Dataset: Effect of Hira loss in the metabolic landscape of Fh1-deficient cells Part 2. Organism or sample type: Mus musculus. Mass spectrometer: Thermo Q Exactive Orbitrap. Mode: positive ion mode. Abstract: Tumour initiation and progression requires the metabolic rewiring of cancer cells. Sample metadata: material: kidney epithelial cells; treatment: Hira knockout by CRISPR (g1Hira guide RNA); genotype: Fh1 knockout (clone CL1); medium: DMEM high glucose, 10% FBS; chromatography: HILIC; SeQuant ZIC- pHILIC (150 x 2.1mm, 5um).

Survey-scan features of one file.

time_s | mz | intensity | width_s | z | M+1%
73 | 674.462 | 8.1e6 | 11 | 1 | 43
73 | 750.541 | 2.2e6 | 14 | 1 | 46
73 | 84.283 | 1.8e6 | 5 | - | -
73 | 748.525 | 1.8e6 | 15 | 1 | 50
73 | 766.536 | 1.6e6 | 14 | 1 | 53
74 | 808.584 | 1.7e7 | 14 | 1 | 49
74 | 806.569 | 1.3e7 | 14 | 1 | 50
74 | 792.588 | 8.1e6 | 14 | 1 | 53
74 | 834.599 | 7.0e6 | 13 | 1 | 51
74 | 766.573 | 6.6e6 | 14 | 1 | 43
74 | 832.585 | 5.4e6 | 14 | 1 | 57
74 | 812.614 | 5.2e6 | 15 | 1 | 47
74 | 746.604 | 5.2e6 | 15 | 1 | 51
74 | 836.614 | 3.5e6 | 12 | - | -
74 | 728.522 | 3.4e6 | 14 | 1 | 56
74 | 84.284 | 3.0e6 | 6 | - | -
74 | 790.573 | 2.5e6 | 15 | 1 | 57
74 | 818.603 | 2.2e6 | 15 | 1 | 62
74 | 820.619 | 2.2e6 | 15 | 1 | 54
74 | 770.567 | 2.1e6 | 16 | 1 | 55
74 | 772.620 | 2.1e6 | 14 | - | -
74 | 724.527 | 1.9e6 | 15 | 1 | 49
74 | 796.583 | 1.5e6 | 14 | 1 | 45
75 | 391.284 | 1.8e8 | 14 | 1 | 27
75 | 758.569 | 1.2e8 | 14 | 1 | 45
75 | 732.553 | 8.7e7 | 15 | 1 | 43
75 | 760.584 | 6.3e7 | 14 | 1 | 44
75 | 730.538 | 5.3e7 | 14 | 1 | 45
75 | 786.600 | 5.1e7 | 15 | 1 | 48
75 | 784.584 | 2.5e7 | 15 | 1 | 47
75 | 149.023 | 2.5e7 | 15 | 1 | 8
75 | 756.553 | 2.0e7 | 14 | 1 | 49
75 | 782.569 | 1.9e7 | 12 | 1 | 49
75 | 810.599 | 1.2e7 | 14 | 1 | 48
75 | 780.553 | 1.0e7 | 14 | 1 | 51
75 | 718.574 | 9.8e6 | 15 | 1 | 44
75 | 794.604 | 8.3e6 | 14 | 1 | 51
75 | 744.589 | 8.0e6 | 14 | 1 | 44
75 | 772.584 | 7.7e6 | 12 | 1 | 43
75 | 744.553 | 7.4e6 | 12 | 1 | 42
75 | 746.568 | 7.0e6 | 14 | 1 | 47
75 | 716.558 | 5.3e6 | 15 | 1 | 48
75 | 754.538 | 5.2e6 | 14 | 1 | 41
75 | 190.050 | 4.6e6 | 15 | 1 | 12
75 | 770.604 | 4.3e6 | 14 | 1 | 55
75 | 742.574 | 4.2e6 | 14 | 1 | 40
75 | 804.553 | 3.5e6 | 14 | 1 | 58
75 | 798.591 | 3.3e6 | 10 | 1 | 42
75 | 778.537 | 2.5e6 | 14 | 1 | 64
75 | 768.552 | 2.2e6 | 13 | 1 | 54
75 | 690.542 | 1.9e6 | 14 | 1 | 53
75 | 502.374 | 1.8e6 | 14 | - | -
75 | 618.400 | 1.7e6 | 14 | 1 | 44
75 | 546.400 | 1.6e6 | 14 | 1 | 49
77 | 704.522 | 2.1e7 | 14 | 1 | 43
77 | 706.537 | 7.9e6 | 15 | 1 | 41
77 | 768.589 | 7.7e6 | 14 | 1 | 51
77 | 718.538 | 4.7e6 | 15 | 1 | 43
77 | 702.507 | 2.8e6 | 15 | 1 | 42
77 | 458.347 | 2.6e6 | 12 | 1 | 23
77 | 814.630 | 2.6e6 | 15 | 1 | 61
77 | 678.506 | 2.5e6 | 12 | 1 | 40
77 | 81.394 | 2.2e6 | 11 | - | -
77 | 716.522 | 1.7e6 | 14 | 1 | 47
77 | 764.558 | 1.5e6 | 11 | 1 | 67
78 | 703.574 | 9.2e6 | 15 | 1 | 39
78 | 701.559 | 3.3e6 | 15 | 1 | 35
78 | 628.382 | 2.0e6 | 14 | 2 | 55
78 | 414.321 | 1.8e6 | 16 | 1 | 27
78 | 562.343 | 1.6e6 | 16 | - | -
79 | 279.159 | 7.9e6 | 17 | 1 | 17
79 | 434.384 | 4.2e6 | 16 | 1 | 24
79 | 650.396 | 2.1e6 | 14 | 2 | 46
79 | 675.543 | 1.8e6 | 15 | 1 | 44
79 | 672.409 | 1.6e6 | 14 | 2 | 70
79 | 837.618 | 1.5e6 | 14 | - | -
80 | 606.370 | 2.2e6 | 12 | 2 | 60
80 | 584.356 | 1.9e6 | 12 | 2 | 61
82 | 408.368 | 7.2e6 | 16 | 1 | 25
82 | 246.152 | 2.3e6 | 9 | 1 | 16
82 | 359.164 | 2.1e6 | 11 | 1 | 24
82 | 219.173 | 1.5e6 | 14 | 1 | 22
83 | 414.285 | 9.4e7 | 14 | 1 | 23
83 | 397.258 | 2.9e7 | 14 | 1 | 24
83 | 285.133 | 1.2e7 | 14 | 1 | 15
83 | 391.341 | 4.2e6 | 15 | 1 | 24
83 | 323.185 | 3.1e6 | 15 | 1 | 20
84 | 341.196 | 3.2e7 | 15 | 1 | 19
84 | 267.123 | 9.1e6 | 14 | 1 | 18
84 | 395.243 | 2.3e6 | 12 | 1 | 26
84 | 218.121 | 1.9e6 | 7 | - | -
84 | 692.406 | 1.7e6 | 11 | 1 | 49
84 | 329.153 | 1.7e6 | 14 | 1 | 33
85 | 235.154 | 6.3e6 | 7 | 1 | 10
85 | 524.372 | 4.3e6 | 14 | 1 | 29
85 | 101.060 | 4.1e6 | 9 | - | -
85 | 604.354 | 2.8e6 | 10 | - | -
85 | 259.169 | 2.7e6 | 14 | 1 | 20
85 | 183.078 | 2.5e6 | 7 | - | -
85 | 252.181 | 2.2e6 | 7 | - | -
85 | 648.380 | 2.2e6 | 11 | 1 | 32
85 | 235.190 | 2.0e6 | 9 | 1 | 12
85 | 502.293 | 2.0e6 | 13 | 1 | 32
87 | 207.159 | 9.3e6 | 7 | 1 | 13
87 | 163.075 | 7.8e6 | 10 | 1 | 11
87 | 522.355 | 7.6e6 | 13 | 1 | 33
87 | 239.128 | 5.6e6 | 10 | 1 | 13
87 | 358.222 | 4.0e6 | 11 | 1 | 20
87 | 376.176 | 3.1e6 | 10 | 1 | 23
87 | 560.328 | 2.8e6 | 10 | 1 | 31
87 | 224.186 | 2.2e6 | 9 | - | -
88 | 251.185 | 1.3e7 | 8 | 1 | 15
88 | 496.340 | 9.8e6 | 11 | 1 | 26
88 | 192.138 | 4.6e6 | 9 | - | -
88 | 516.302 | 2.5e6 | 8 | 1 | 30
88 | 204.105 | 2.3e6 | 6 | - | -
88 | 482.360 | 2.1e6 | 11 | 1 | 36
88 | 476.306 | 1.5e6 | 10 | - | -
89 | 494.324 | 4.1e6 | 10 | 1 | 28
89 | 191.128 | 2.7e6 | 6 | - | -
89 | 472.275 | 2.4e6 | 8 | 1 | 22
89 | 432.280 | 2.1e6 | 8 | 1 | 21
89 | 388.254 | 2.0e6 | 6 | - | -
90 | 193.143 | 2.1e7 | 6 | 1 | 11
90 | 179.128 | 4.5e6 | 5 | - | -
90 | 210.170 | 4.2e6 | 4 | - | -
90 | 344.228 | 3.0e6 | 5 | - | -
90 | 117.091 | 2.2e6 | 6 | - | -
90 | 245.186 | 1.8e6 | 5 | - | -
90 | 428.249 | 1.7e6 | 6 | - | -
92 | 190.090 | 2.4e7 | 5 | - | -
92 | 239.149 | 6.4e6 | 5 | - | -
92 | 300.201 | 4.6e6 | 5 | - | -
92 | 239.139 | 4.4e6 | 6 | 1 | 11
92 | 165.112 | 2.8e6 | 4 | - | -
92 | 231.170 | 2.7e6 | 4 | - | -
92 | 256.175 | 2.5e6 | 4 | - | -
92 | 283.175 | 1.9e6 | 4 | - | -
92 | 146.117 | 1.6e6 | 9 | - | -
93 | 176.074 | 7.6e7 | 5 | 1 | 8
93 | 162.058 | 5.0e7 | 6 | - | -
93 | 195.123 | 4.4e6 | 6 | - | -
93 | 144.065 | 2.9e6 | 7 | - | -
94 | 185.097 | 1.1e7 | 9 | 1 | 10
94 | 110.065 | 8.4e6 | 9 | 1 | 8
94 | 123.096 | 2.0e6 | 7 | - | -
94 | 189.123 | 2.0e6 | 6 | - | -
97 | 220.118 | 1.2e8 | 10 | 1 | 9
97 | 242.100 | 8.5e6 | 11 | 1 | 10
97 | 148.043 | 4.2e6 | 11 | 1 | 6
97 | 202.107 | 2.4e6 | 10 | - | -
98 | 232.154 | 1.2e7 | 9 | 1 | 12
98 | 151.096 | 2.7e6 | 15 | 1 | 8
98 | 136.112 | 1.7e6 | 15 | - | -
99 | 146.027 | 3.2e7 | 11 | 1 | 5
99 | 190.107 | 6.5e6 | 16 | 1 | 12
99 | 198.087 | 5.6e6 | 10 | 1 | 10
99 | 315.174 | 1.9e6 | 28 | - | -
100 | 171.113 | 1.9e7 | 23 | 1 | 8
102 | 355.063 | 2.1e6 | 11 | 1 | 21
103 | 298.097 | 8.0e6 | 11 | 1 | 11
103 | 194.084 | 7.2e6 | 28 | - | -
103 | 114.091 | 3.7e6 | 20 | 1 | 6
103 | 134.081 | 3.4e6 | 10 | 1 | 7
103 | 102.128 | 1.5e6 | 45 | - | -
104 | 212.095 | 1.0e8 | 29 | 1 | 7
106 | 104.071 | 7.5e6 | 30 | 1 | 5
109 | 234.077 | 5.7e6 | 39 | 1 | 7
112 | 134.027 | 2.8e6 | 9 | 1 | 5
112 | 219.097 | 1.8e6 | 14 | 1 | 10
119 | 162.058 | 6.8e6 | 10 | - | -
119 | 185.128 | 2.5e6 | 39 | 1 | 10
123 | 170.081 | 1.3e7 | 10 | - | -
124 | 204.123 | 7.2e6 | 25 | 1 | 10
131 | 123.055 | 1.5e7 | 31 | 1 | 7
132 | 170.081 | 1.7e7 | 10 | - | -
157 | 124.087 | 3.4e7 | 11 | 1 | 7
160 | 125.090 | 2.2e6 | 11 | 1 | 3
160 | 522.355 | 2.2e6 | 8 | 1 | 28
160 | 144.982 | 1.6e6 | 10 | - | -
161 | 176.074 | 3.4e7 | 4 | 1 | 8
161 | 239.139 | 1.6e7 | 5 | 1 | 12
161 | 134.081 | 6.5e6 | 5 | - | -
161 | 496.340 | 4.1e6 | 6 | 1 | 27
161 | 202.180 | 3.3e6 | 5 | - | -
161 | 494.324 | 2.0e6 | 5 | 1 | 24
161 | 217.155 | 1.9e6 | 4 | - | -
161 | 190.090 | 1.5e6 | 10 | - | -
162 | 146.027 | 9.1e7 | 6 | 1 | 6
162 | 123.055 | 8.3e7 | 5 | 1 | 7
162 | 162.058 | 6.8e7 | 5 | - | -
162 | 298.097 | 5.5e7 | 5 | - | -
162 | 406.202 | 1.5e7 | 7 | 1 | 29
162 | 185.097 | 1.5e7 | 5 | - | -
162 | 118.086 | 1.4e7 | 5 | 1 | 4
162 | 355.063 | 1.2e7 | 4 | 1 | 19
162 | 148.043 | 1.1e7 | 6 | 1 | 6
162 | 110.065 | 1.1e7 | 5 | - | -
162 | 326.378 | 1.1e7 | 5 | 1 | 22
162 | 189.123 | 8.6e6 | 4 | 1 | 7
